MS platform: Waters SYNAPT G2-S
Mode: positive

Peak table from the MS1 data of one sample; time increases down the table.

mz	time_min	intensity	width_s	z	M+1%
388.391	0.49	2.5e2	5	-	-
143.031	0.49	2.0e2	14	-	-
780.151	0.49	1.3e2	15	-	-
835.227	0.51	2.6e2	9	-	-
354.285	0.53	3.9e2	18	-	-
752.221	0.53	2.4e2	9	-	-
762.213	0.55	2.6e2	12	-	-
273.168	0.55	1.9e2	19	-	-
346.310	0.55	1.5e2	15	-	-
721.504	0.55	1.3e2	7	-	-
637.459	0.55	1.2e2	11	-	-
687.198	0.57	3.2e2	24	-	-
516.542	0.57	1.7e2	8	-	-
752.231	0.59	3.4e2	29	-	-
306.305	0.59	3.3e2	19	-	-
388.393	0.59	2.2e2	8	-	-
615.452	0.59	1.5e2	16	-	-
570.451	0.59	1.4e2	20	-	-
269.301	0.59	1.3e2	15	-	-
338.964	0.59	1.3e2	11	-	-
326.376	0.61	3.4e2	19	-	-
169.135	0.61	3.2e2	8	-	-
101.008	0.61	1.4e2	36	-	-
801.256	0.61	1.3e2	11	-	-
116.985	0.61	1.2e2	21	-	-
241.272	0.63	2.8e2	8	-	-
209.152	0.63	2.6e2	29	-	-
835.239	0.63	2.5e2	20	-	-
112.112	0.63	1.7e2	17	-	-
173.080	0.63	1.5e2	8	-	-
376.354	0.63	1.5e2	6	-	-
801.241	0.64	2.3e2	17	-	-
166.096	0.64	1.9e2	9	-	-
659.977	0.64	1.6e2	9	-	-
125.070	0.64	1.5e2	7	-	-
613.178	0.64	1.5e2	20	-	-
159.007	0.66	3.4e2	17	-	-
763.216	0.66	1.2e2	13	-	-
715.158	0.66	1.2e2	6	-	-
297.144	0.68	3.8e2	11	-	-
